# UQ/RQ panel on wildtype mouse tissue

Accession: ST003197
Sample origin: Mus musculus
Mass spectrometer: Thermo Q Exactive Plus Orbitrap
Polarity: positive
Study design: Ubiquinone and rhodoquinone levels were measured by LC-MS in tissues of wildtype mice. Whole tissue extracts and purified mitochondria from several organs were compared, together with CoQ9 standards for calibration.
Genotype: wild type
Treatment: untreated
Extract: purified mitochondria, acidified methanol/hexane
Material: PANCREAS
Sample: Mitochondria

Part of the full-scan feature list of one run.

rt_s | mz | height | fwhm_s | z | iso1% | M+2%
329 | 745.666 | 2.6e4 | 4 | - | - | -
329 | 898.747 | 2.4e4 | 13 | - | - | -
330 | 828.699 | 2.6e4 | 4 | - | - | -
330 | 829.712 | 2.5e4 | 4 | - | - | -
330 | 791.554 | 2.2e4 | 7 | - | - | -
330 | 883.763 | 2.2e4 | 4 | - | - | -
331 | 864.694 | 6.7e4 | 3 | 1 | 73 | -
331 | 972.765 | 3.9e4 | 7 | 1 | 80 | -
331 | 694.668 | 3.0e4 | 6 | - | - | -
331 | 655.496 | 2.7e4 | 10 | - | - | -
331 | 666.464 | 2.2e4 | 41 | - | - | -
331 | 696.662 | 3.7e4 | 13 | 1 | 48 | -
331 | 886.679 | 2.8e4 | 3 | - | - | -
331 | 977.728 | 2.7e4 | 12 | - | - | -
331 | 867.727 | 2.3e4 | 11 | - | - | -
331 | 822.741 | 2.3e4 | 9 | 1 | 77 | -
332 | 679.482 | 3.7e4 | 17 | - | - | -
332 | 688.503 | 3.4e4 | 2 | - | - | -
332 | 977.716 | 2.7e4 | 4 | - | - | -
332 | 843.701 | 2.2e4 | 6 | - | - | -
332 | 740.605 | 4.5e4 | 4 | - | - | -
332 | 928.736 | 2.4e4 | 7 | - | - | -
332 | 832.635 | 2.2e4 | 34 | - | - | -
333 | 679.677 | 2.6e4 | 7 | - | - | -
334 | 907.657 | 2.2e4 | 14 | - | - | -
335 | 763.610 | 2.9e4 | 48 | - | - | -
335 | 610.599 | 6.5e4 | 5 | - | - | -
335 | 753.525 | 2.8e4 | 7 | - | - | -
336 | 621.444 | 4.5e4 | 278 | - | - | -
336 | 687.399 | 2.5e4 | 4 | - | - | -
336 | 863.627 | 2.3e4 | 12 | - | - | -
337 | 841.690 | 4.0e4 | 9 | - | - | -
337 | 658.510 | 3.3e4 | 290 | 1 | 59 | -
337 | 600.471 | 5.6e4 | 308 | - | - | -
337 | 688.522 | 4.1e4 | 251 | - | - | -
337 | 645.494 | 3.5e4 | 22 | - | - | -
337 | 875.565 | 3.1e4 | 6 | 1 | 52 | -
337 | 717.433 | 2.8e4 | 6 | 1 | 47 | -
337 | 824.090 | 2.5e4 | 5 | 2 | 122 | -
337 | 713.552 | 2.2e4 | 7 | - | - | -
338 | 614.484 | 3.4e4 | 211 | - | - | -
338 | 617.469 | 2.3e4 | 32 | - | - | -
339 | 840.693 | 6.0e4 | 10 | 1 | 67 | -
339 | 710.506 | 2.3e4 | 36 | - | - | -
340 | 686.646 | 4.3e4 | 9 | 1 | 58 | 22
341 | 984.274 | 3.9e4 | 36 | - | - | -
341 | 842.698 | 3.4e4 | 23 | - | - | -
341 | 653.663 | 2.9e4 | 10 | - | - | -
341 | 746.563 | 2.6e4 | 10 | - | - | -
342 | 686.394 | 5.9e4 | 6 | - | - | -
342 | 894.733 | 4.4e4 | 8 | 1 | 83 | 53
342 | 893.712 | 5.6e4 | 7 | - | - | -
342 | 892.701 | 5.5e4 | 5 | - | - | -
343 | 634.454 | 7.1e4 | 254 | - | - | -
343 | 983.277 | 6.9e4 | 35 | - | - | -
343 | 696.650 | 3.5e4 | 43 | - | - | -
343 | 843.714 | 2.5e4 | 15 | - | - | -
345 | 836.576 | 2.8e4 | 6 | - | - | -
345 | 767.536 | 2.3e4 | 9 | - | - | -
345 | 852.628 | 8.1e4 | 6 | 1 | 59 | -
345 | 686.407 | 6.2e4 | 129 | - | - | -
345 | 817.465 | 4.9e4 | 63 | - | - | -
345 | 611.617 | 3.7e4 | 9 | - | - | -
345 | 782.572 | 3.3e4 | 31 | - | - | -
345 | 900.755 | 2.8e4 | 6 | - | - | -
345 | 796.538 | 2.6e4 | 10 | - | - | -
345 | 734.565 | 2.5e4 | 27 | - | - | -
345 | 629.607 | 2.2e4 | 3 | - | - | -
346 | 909.696 | 3.8e4 | 6 | - | - | -
347 | 675.664 | 2.8e4 | 10 | - | - | -
347 | 676.667 | 2.4e4 | 13 | - | - | -
347 | 980.738 | 2.3e4 | 6 | - | - | -
347 | 647.419 | 4.9e4 | 5 | - | - | -
348 | 692.696 | 6.8e4 | 8 | 1 | 51 | 22
348 | 697.650 | 4.5e4 | 11 | - | - | -
348 | 621.630 | 8.3e4 | 12 | - | - | -
348 | 792.583 | 4.1e4 | 6 | - | - | -
348 | 816.647 | 2.5e4 | 34 | - | - | -
348 | 790.604 | 2.4e4 | 13 | - | - | -
349 | 700.555 | 2.3e4 | 17 | - | - | -
350 | 796.666 | 5.3e4 | 6 | 1 | 51 | -
350 | 793.597 | 3.1e4 | 42 | - | - | -
350 | 643.611 | 2.8e4 | 11 | - | - | -
350 | 622.632 | 4.7e4 | 15 | 1 | 28 | -
350 | 611.628 | 3.2e4 | 4 | - | - | -
351 | 856.736 | 2.4e4 | 15 | - | - | -
351 | 679.482 | 3.3e4 | 7 | - | - | -
351 | 856.728 | 3.1e4 | 5 | - | - | -
352 | 739.509 | 3.6e4 | 34 | - | - | -
352 | 636.666 | 3.1e4 | 6 | - | - | -
353 | 764.516 | 5.8e4 | 94 | - | - | -
354 | 753.527 | 2.9e4 | 12 | - | - | -
354 | 604.617 | 2.2e4 | 23 | - | - | -
355 | 611.628 | 3.9e4 | 17 | - | - | -
355 | 635.464 | 3.6e4 | 52 | 1 | 32 | -
355 | 946.772 | 2.7e4 | 6 | - | - | -
355 | 791.544 | 2.5e4 | 27 | - | - | -
355 | 798.721 | 2.3e4 | 5 | 1 | 76 | -
356 | 920.769 | 5.7e4 | 6 | 1 | 86 | 79
356 | 776.749 | 4.7e4 | 7 | 1 | 56 | -
